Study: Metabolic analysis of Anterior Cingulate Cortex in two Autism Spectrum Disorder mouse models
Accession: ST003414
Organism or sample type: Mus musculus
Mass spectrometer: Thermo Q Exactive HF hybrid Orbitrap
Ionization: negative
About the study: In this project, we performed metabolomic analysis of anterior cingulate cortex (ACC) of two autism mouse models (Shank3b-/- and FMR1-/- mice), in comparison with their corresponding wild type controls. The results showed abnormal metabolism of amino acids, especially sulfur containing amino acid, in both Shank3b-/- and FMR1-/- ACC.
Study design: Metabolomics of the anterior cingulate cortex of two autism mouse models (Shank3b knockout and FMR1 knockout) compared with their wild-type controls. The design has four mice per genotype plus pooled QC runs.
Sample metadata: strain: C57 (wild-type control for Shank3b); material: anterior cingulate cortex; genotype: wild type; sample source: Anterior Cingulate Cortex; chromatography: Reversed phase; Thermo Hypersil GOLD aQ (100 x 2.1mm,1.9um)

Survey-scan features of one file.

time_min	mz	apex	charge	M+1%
13.36	291.1973	1.6e5	-	-
13.36	516.2743	1.3e5	-	-
13.36	244.0280	1.2e5	-	-
13.38	293.2130	1.1e6	1	19
13.39	116.9527	1.4e5	-	-
13.40	303.0568	1.5e5	-	-
13.40	115.9162	1.4e5	-	-
13.40	115.9172	1.1e5	-	-
13.41	163.0403	4.6e5	-	-
13.41	307.2286	1.6e5	-	-
13.41	363.2546	1.2e5	-	-
13.42	255.1972	4.2e5	1	19
13.42	401.3031	1.9e5	1	30
13.42	381.0791	1.7e5	-	-
13.42	130.0177	5.1e5	-	-
13.42	381.2024	4.8e5	-	-
13.42	383.2207	3.6e5	-	-
13.43	301.2181	5.9e5	1	23
13.43	381.0852	1.6e5	-	-
13.43	219.1396	1.0e5	-	-
13.44	367.1627	3.2e5	-	-
13.44	305.1800	1.0e5	-	-
13.45	115.9234	2.1e5	-	-
13.45	293.1801	4.3e5	1	16
13.46	303.1974	1.2e5	-	-
13.47	333.2080	3.2e5	1	20
13.47	325.1489	2.5e5	-	-
13.47	197.0228	2.4e5	-	-
13.47	361.2060	2.0e5	-	-
13.47	287.2235	1.6e5	-	-
13.47	391.2867	1.4e5	-	-
13.47	291.1644	5.5e5	1	13
13.47	457.3195	1.3e5	-	-
13.47	363.1857	1.0e5	-	-
13.48	381.3548	1.7e5	-	-
13.49	230.1555	1.1e5	-	-
13.50	429.2768	2.7e5	1	30
13.50	337.2391	1.1e5	-	-
13.51	115.8991	3.1e5	-	-
13.51	144.0333	2.1e5	-	-
13.51	359.2234	1.4e5	-	-
13.51	419.2446	1.0e5	-	-
13.52	492.2744	1.4e5	-	-
13.52	223.2072	1.4e5	-	-
13.53	309.1749	2.4e5	-	-
13.54	341.2512	1.4e5	-	-
13.54	247.1709	1.1e5	-	-
13.55	223.1709	5.4e5	1	15
13.55	257.2128	3.9e5	-	-
13.55	357.2761	2.1e5	-	-
13.56	115.9448	2.4e5	-	-
13.56	381.3564	1.6e5	-	-
13.56	229.1815	1.2e5	-	-
13.57	301.2180	6.4e5	1	23
13.57	363.2354	4.8e5	1	24
13.57	419.1543	2.8e5	-	-
13.57	401.2318	2.5e5	-	-
13.57	362.2393	1.4e5	-	-
13.57	436.1675	1.3e5	-	-
13.57	435.1701	1.1e5	-	-
13.57	116.9308	1.9e5	-	-
13.57	323.1981	1.2e5	-	-
13.58	267.1971	8.0e5	1	20
13.58	317.2129	5.7e5	-	-
13.58	348.2765	1.5e5	-	-
13.58	315.1974	1.3e5	-	-
13.58	440.1930	1.1e5	-	-
13.60	296.2601	6.2e5	1	26
13.60	496.1114	2.7e5	1	39
13.60	494.2906	2.1e5	1	41
13.61	287.2236	3.5e5	-	-
13.61	116.9057	1.6e5	-	-
13.61	115.9169	1.3e5	-	-
13.61	396.1858	1.3e5	-	-
13.61	395.1539	1.3e5	-	-
13.61	596.3582	1.2e5	-	-
13.63	363.0795	4.1e5	-	-
13.63	347.1516	2.9e5	-	-
13.63	820.3613	2.2e5	2	77
13.63	394.0198	1.4e5	-	-
13.63	137.8923	1.1e5	-	-
13.63	116.9333	1.0e5	-	-
13.63	211.1708	7.1e5	-	-
13.63	393.1787	3.4e5	1	22
13.63	221.1554	2.8e5	-	-
13.63	377.1290	1.3e5	-	-
13.63	395.0851	1.1e5	-	-
13.63	351.0495	1.0e5	-	-
13.64	281.1741	6.4e5	1	17
13.64	376.1307	4.5e5	-	-
13.64	321.2442	4.3e5	1	22
13.64	299.2233	4.2e5	-	-
13.64	375.1330	3.9e5	-	-
13.64	305.1956	3.1e5	-	-
13.64	235.1711	3.0e5	-	-
13.64	299.0962	2.2e5	-	-
13.64	261.1882	2.1e5	-	-
13.64	355.1958	1.5e5	-	-
13.64	386.1652	1.4e5	-	-
13.64	379.1569	1.2e5	-	-
